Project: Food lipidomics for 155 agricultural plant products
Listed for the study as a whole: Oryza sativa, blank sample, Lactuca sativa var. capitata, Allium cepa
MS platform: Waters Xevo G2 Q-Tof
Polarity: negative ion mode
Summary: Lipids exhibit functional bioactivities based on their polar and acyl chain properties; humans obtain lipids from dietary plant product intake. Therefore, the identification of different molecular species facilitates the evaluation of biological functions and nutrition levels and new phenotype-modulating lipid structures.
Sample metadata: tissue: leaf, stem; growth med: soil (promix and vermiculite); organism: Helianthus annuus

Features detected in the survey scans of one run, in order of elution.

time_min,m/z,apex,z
13.56,162.840,1.8e2,-
13.56,137.013,2.1e2,-
13.56,178.980,2.2e2,-
13.57,180.840,5.5e2,-
13.58,219.843,3.0e2,-
13.58,134.038,2.7e2,-
13.59,184.913,1.6e2,-
13.59,178.975,2.5e2,-
13.59,276.740,2.7e2,-
13.59,256.953,1.9e2,-
13.60,109.043,4.2e2,-
13.60,280.824,1.6e2,-
13.61,205.934,2.0e2,-
13.61,141.867,1.8e2,-
13.61,320.714,3.3e2,-
13.61,174.961,1.9e2,-
13.61,322.715,1.6e2,-
13.61,180.841,4.5e2,-
13.61,144.881,1.5e2,-
13.62,148.053,1.8e2,-
13.63,162.836,2.4e2,-
13.63,136.048,2.0e2,-
13.63,137.011,2.7e2,-
13.64,146.960,2.2e2,-
13.64,109.040,6.5e2,-
13.64,168.905,3.0e2,-
13.64,274.736,2.3e2,-
13.64,322.710,1.9e2,-
13.65,671.472,3.6e2,-
13.65,234.765,3.0e2,-
13.66,219.846,3.2e2,-
13.67,669.455,1.8e2,-
13.67,187.864,1.6e2,-
13.67,203.941,2.1e2,-
13.68,130.042,2.0e2,-
13.68,144.878,1.8e2,-
13.68,160.841,2.8e2,-
13.68,124.048,1.7e2,-
13.69,256.956,1.6e2,-
13.69,184.919,2.0e2,-
13.69,137.007,1.6e2,-
13.70,176.841,5.3e2,-
13.70,180.837,4.0e2,-
13.70,123.058,2.0e2,-
13.70,180.924,6.6e2,-
13.70,168.908,1.6e2,-
13.71,320.722,2.6e2,-
13.71,234.757,3.2e2,-
13.71,182.922,6.4e2,-
13.73,322.713,2.9e2,-
13.73,695.463,1.6e2,-
13.74,136.861,5.1e2,-
13.74,106.042,3.3e2,-
13.74,123.056,2.4e2,-
13.74,160.846,1.9e2,-
13.74,205.935,1.8e2,-
13.75,178.976,2.2e2,-
13.76,320.712,2.2e2,-
13.76,178.980,2.1e2,-
13.77,166.911,3.5e2,-
13.77,221.843,2.5e2,-
13.77,189.859,1.8e2,-
13.78,206.975,1.7e2,-
13.78,160.843,1.6e2,-
13.78,320.720,2.7e2,-
13.79,136.052,1.8e2,-
13.79,276.741,2.4e2,-
13.80,180.924,6.3e2,-
13.80,144.888,1.6e2,-
13.80,137.034,3.6e2,-
13.82,137.008,2.7e2,-
13.82,180.838,7.4e2,-
13.82,210.950,5.9e2,-
13.82,136.864,3.4e2,-
13.82,182.922,6.3e2,-
13.82,219.844,2.4e2,-
13.83,320.716,2.3e2,-
13.84,205.937,2.7e2,-
13.84,106.039,2.5e2,-
13.84,322.716,1.5e2,-
13.85,252.998,3.1e2,-
13.85,232.763,2.3e2,-
13.85,100.934,1.8e2,-
13.85,146.966,1.6e2,-
13.85,166.909,3.9e2,-
13.86,274.743,1.8e2,-
13.87,221.843,2.0e2,-
13.87,324.715,1.5e2,-
13.87,132.865,6.0e2,-
13.87,278.744,1.8e2,-
13.87,197.809,1.8e2,-
13.88,671.456,1.8e2,-
13.89,234.761,1.9e2,-
13.89,134.039,1.5e2,-
13.89,174.958,2.7e2,-
13.90,182.921,3.3e2,-
13.90,160.845,2.2e2,-
13.90,320.724,2.1e2,-
13.90,182.924,4.2e2,-
13.91,197.810,3.0e2,-
13.91,109.040,5.5e2,-
13.91,106.039,2.2e2,-
13.92,180.844,4.7e2,-
13.92,136.865,3.2e2,-
13.92,132.868,4.4e2,-
13.92,276.739,4.1e2,-
13.92,671.470,2.5e2,-
13.92,341.052,2.2e2,-
13.92,221.841,1.7e2,-
13.93,278.738,2.0e2,-
13.93,195.814,1.7e2,-
13.94,137.009,2.5e2,-
13.94,695.465,2.7e2,-
13.94,232.769,2.6e2,-
13.95,142.882,2.2e2,-
13.95,182.957,2.5e2,-
13.96,195.811,2.5e2,-
13.96,252.996,3.2e2,-
13.97,210.947,4.0e2,-
13.97,180.924,3.7e2,-
13.97,178.976,2.9e2,-
13.98,206.971,3.3e2,-
13.98,253.006,1.5e2,-
13.98,206.979,2.0e2,-
13.99,219.846,3.9e2,-
13.99,187.864,1.7e2,-
13.99,205.936,1.6e2,-
14.00,183.013,1.8e2,-
14.01,693.446,2.3e2,-
14.01,322.717,1.9e2,-
14.02,176.841,6.9e2,-
14.02,160.843,2.2e2,-
14.02,137.009,2.1e2,-
14.03,197.810,1.8e2,-
14.04,136.863,2.7e2,-
14.04,232.768,1.7e2,-
14.06,180.841,7.2e2,-
14.06,106.039,2.0e2,-
14.06,197.810,3.3e2,-
14.08,195.811,3.6e2,-
14.08,123.055,1.9e2,-
14.09,180.927,3.6e2,-
14.09,136.864,2.9e2,-
14.09,130.041,1.6e2,-
14.10,206.973,3.4e2,-
14.10,295.050,2.9e2,-
14.10,182.922,3.7e2,-
14.11,341.050,2.3e2,-
14.12,221.843,2.9e2,-
14.12,162.842,2.0e2,-
14.12,322.718,3.2e2,-
14.13,106.040,3.1e2,-
14.13,144.882,3.1e2,-
14.13,189.857,1.6e2,-
14.13,136.045,1.5e2,-
14.15,671.471,2.0e2,-
14.15,142.884,1.9e2,-
14.15,203.938,1.5e2,-
14.15,137.011,2.8e2,-
14.16,170.885,1.7e2,-
14.17,255.827,2.2e2,-
14.17,232.765,1.6e2,-
14.17,320.716,3.6e2,-
14.17,187.860,1.6e2,-
14.19,178.973,3.6e2,-
14.19,100.933,2.4e2,-
14.19,182.957,2.3e2,-
14.19,295.038,1.9e2,-
14.19,136.048,1.5e2,-
14.19,160.840,3.4e2,-
14.19,322.719,2.7e2,-
14.19,276.741,1.5e2,-
14.20,695.464,2.0e2,-
14.20,134.865,5.8e2,-
14.20,130.041,1.6e2,-
14.20,210.950,5.7e2,-
14.21,162.838,3.2e2,-
14.21,106.041,2.5e2,-
14.22,195.814,2.4e2,-
14.22,123.051,1.6e2,-
14.22,109.044,3.8e2,-
14.23,219.846,4.5e2,-
14.23,276.734,1.5e2,-
14.24,178.978,2.3e2,-
14.25,180.923,4.8e2,-
14.25,341.044,2.4e2,-
14.25,257.820,2.0e2,-
14.25,221.847,1.8e2,-
14.25,162.840,1.6e2,-
14.25,206.971,1.8e2,-
14.26,162.983,1.9e2,-
14.26,123.057,1.6e2,-
14.27,137.006,1.9e2,-
14.27,134.866,4.0e2,-
14.28,221.844,1.7e2,-
14.28,106.037,1.6e2,-
14.29,130.041,1.6e2,-
14.29,160.844,2.2e2,-
14.30,320.713,2.3e2,-
14.30,180.839,6.1e2,-
